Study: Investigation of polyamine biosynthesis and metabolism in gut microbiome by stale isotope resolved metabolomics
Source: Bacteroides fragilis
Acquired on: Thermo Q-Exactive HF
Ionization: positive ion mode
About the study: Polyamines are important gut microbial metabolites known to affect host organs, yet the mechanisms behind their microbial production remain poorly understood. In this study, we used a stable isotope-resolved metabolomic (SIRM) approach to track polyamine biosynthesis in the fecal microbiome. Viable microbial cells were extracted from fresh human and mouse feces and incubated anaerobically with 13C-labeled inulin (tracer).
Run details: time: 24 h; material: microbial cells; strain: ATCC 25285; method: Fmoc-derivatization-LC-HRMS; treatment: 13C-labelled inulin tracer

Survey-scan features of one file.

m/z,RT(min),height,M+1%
620.1833,12.91,3.1e6,45
625.2695,12.91,1.6e6,36
200.1646,12.92,1.2e6,12
198.1489,12.94,1.6e6,15
328.2846,12.97,1.4e6,22
365.1885,12.99,1.0e6,19
99.5127,13.02,1.3e6,-
122.0715,13.03,1.5e6,-
110.0716,13.04,3.4e6,-
342.3004,13.04,2.2e6,-
734.5775,13.06,2.2e6,54
466.2953,13.10,3.2e6,-
483.3218,13.10,2.6e6,35
124.0871,13.11,6.7e6,-
85.0766,13.11,6.2e6,-
83.0610,13.11,5.1e6,-
351.3006,13.11,4.8e6,23
226.2166,13.11,4.4e6,17
448.2846,13.11,3.2e6,33
97.0765,13.11,2.2e6,-
296.1281,13.11,1.2e6,25
555.5542,13.11,1.1e6,22
244.2271,13.12,8.7e5,-
467.2987,13.13,1.2e6,24
957.3889,13.14,6.1e6,64
554.5508,13.14,2.5e6,-
488.2772,13.14,1.7e6,-
270.2064,13.14,9.8e5,19
254.1904,13.14,8.7e5,24
357.2999,13.15,2.1e6,-
413.3261,13.16,6.9e6,27
453.3186,13.16,2.9e6,27
200.1645,13.16,1.7e6,14
431.3367,13.16,1.6e6,27
448.3633,13.16,1.5e6,27
216.1596,13.16,8.9e5,-
85.0766,13.17,5.6e6,-
87.0922,13.19,1.9e6,-
128.1184,13.19,1.0e6,-
110.0204,13.22,3.1e6,-
139.9879,13.22,2.0e6,-
112.0183,13.22,1.7e6,-
338.3417,13.22,1.3e6,-
98.5125,13.23,4.2e6,-
110.0716,13.23,3.7e6,-
111.0920,13.23,2.3e6,-
122.0714,13.23,1.8e6,-
136.0870,13.23,1.0e6,-
149.0823,13.23,9.1e5,-
85.0766,13.26,6.0e6,-
81.0453,13.27,2.2e6,-
99.0557,13.27,1.8e6,-
163.0978,13.27,1.7e6,-
140.0818,13.27,1.4e6,-
113.0712,13.27,1.1e6,-
82.0531,13.27,1.1e6,-
98.0717,13.27,1.0e6,-
545.2435,13.28,4.8e6,43
123.0793,13.28,3.4e6,-
130.1592,13.28,2.8e6,-
114.0916,13.28,2.0e6,8
567.2254,13.28,1.8e6,-
85.0402,13.28,1.1e6,-
111.0205,13.29,3.8e6,-
217.1350,13.29,1.1e6,22
256.4971,13.29,9.1e5,-
256.2507,13.30,3.7e6,-
304.8728,13.30,1.1e6,-
511.5199,13.31,8.1e6,38
255.0797,13.31,1.1e6,-
257.4550,13.31,1.1e6,-
365.2663,13.32,2.5e6,27
297.2899,13.33,7.6e6,24
265.2526,13.33,6.5e6,23
680.3477,13.33,2.7e6,27
247.2417,13.33,1.2e6,-
313.2736,13.35,4.9e6,24
343.2842,13.35,8.1e5,-
892.5614,13.36,4.3e6,47
732.5620,13.36,3.8e6,46
659.2870,13.36,1.6e6,35
331.2844,13.37,4.5e6,-
304.8714,13.37,1.0e6,-
696.3417,13.38,1.1e6,42
85.0766,13.39,4.0e6,-
332.2874,13.40,9.3e5,-
255.2318,13.40,9.0e5,-
531.2742,13.41,5.7e6,34
548.2985,13.41,1.1e6,34
256.2883,13.41,1.1e6,-
85.0766,13.44,6.5e6,-
87.0923,13.44,2.1e6,-
112.0873,13.44,2.0e6,-
81.0453,13.44,2.0e6,-
99.0558,13.44,1.7e6,-
163.0979,13.44,1.7e6,-
101.0714,13.44,1.7e6,-
140.0819,13.44,1.5e6,-
113.0712,13.44,1.4e6,-
128.1184,13.44,1.3e6,-
